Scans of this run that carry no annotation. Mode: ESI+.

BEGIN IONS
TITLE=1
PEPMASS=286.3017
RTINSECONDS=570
122.085 74
138.177 61
146.158 73
149.056 58
150.970 87
184.932 68
190.172 64
217.097 66
217.169 100
217.247 71
218.971 64
244.944 68
246.176 71
268.334 77
END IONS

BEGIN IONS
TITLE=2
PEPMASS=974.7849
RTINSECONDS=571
195.221 10
227.059 100
295.081 20
363.100 16
431.119 40
499.141 10
635.177 12
703.203 40
704.201 14
771.221 20
772.200 12
839.233 24
907.264 19
972.196 15
END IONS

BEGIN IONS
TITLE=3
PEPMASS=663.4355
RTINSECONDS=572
159.040 16
227.061 65
363.106 65
383.331 22
431.127 29
439.415 69
440.424 16
495.507 100
496.513 60
551.598 44
552.601 20
607.690 93
608.690 20
661.800 19
END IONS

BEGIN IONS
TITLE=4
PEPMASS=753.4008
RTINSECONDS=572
159.041 7
227.063 17
685.769 100
685.867 6
686.777 63
687.772 9
693.695 8
695.674 5
709.729 44
710.733 34
711.727 50
712.727 18
713.729 9
727.796 5
END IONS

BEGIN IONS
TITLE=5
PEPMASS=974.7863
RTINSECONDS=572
107.035 10
227.062 100
309.283 17
310.280 14
363.103 31
431.125 22
635.189 18
649.812 10
703.208 22
703.758 11
731.634 10
771.228 18
907.773 12
972.263 12
END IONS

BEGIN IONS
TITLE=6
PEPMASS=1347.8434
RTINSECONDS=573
227.061 5
279.198 3
363.111 5
499.144 3
635.199 3
685.670 3
685.771 100
685.883 3
686.775 62
687.778 11
688.786 3
773.620 3
1283.442 3
1335.388 3
END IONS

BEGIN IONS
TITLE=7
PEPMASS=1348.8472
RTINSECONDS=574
227.067 4
228.069 2
411.354 2
685.682 2
685.783 100
686.121 2
686.788 38
687.792 12
688.801 3
692.267 2
703.783 2
704.803 3
726.824 4
805.140 2
END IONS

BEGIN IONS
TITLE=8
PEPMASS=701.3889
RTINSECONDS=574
159.044 71
175.032 8
227.065 100
257.270 8
259.302 9
363.113 30
364.113 12
391.397 9
431.133 91
432.130 14
437.452 9
499.155 10
567.174 22
635.199 15
END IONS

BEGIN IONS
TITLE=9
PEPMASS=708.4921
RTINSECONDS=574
223.212 18
439.424 62
495.519 100
496.524 20
551.604 52
552.604 27
607.698 20
608.711 18
663.787 96
664.796 44
665.792 18
687.829 18
705.825 24
706.843 21
END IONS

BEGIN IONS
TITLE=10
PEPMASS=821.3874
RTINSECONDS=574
160.194 8
163.209 5
227.064 14
363.103 8
375.438 4
577.113 4
625.089 5
652.084 5
685.784 100
686.785 46
687.799 8
703.913 5
726.823 10
818.134 7
END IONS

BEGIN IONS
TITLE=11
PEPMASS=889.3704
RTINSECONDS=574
159.046 34
226.224 14
227.068 100
231.216 13
363.114 14
431.130 16
460.440 12
581.709 12
680.490 12
685.777 21
686.789 14
825.948 12
885.997 41
887.011 29
END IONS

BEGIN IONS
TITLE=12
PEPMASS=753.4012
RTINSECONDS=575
159.048 3
227.065 4
431.132 6
685.785 100
686.788 58
687.792 10
688.796 4
709.742 24
710.741 12
711.746 16
712.745 11
726.825 5
750.875 4
751.895 4
END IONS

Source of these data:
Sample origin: Cyanobacteria
Instrument: maXis
Preparation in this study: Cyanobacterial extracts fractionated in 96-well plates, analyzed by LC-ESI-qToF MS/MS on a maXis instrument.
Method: LC-ESI-qToF MS/MS, maXis
Data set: Cyanobacteria
Repository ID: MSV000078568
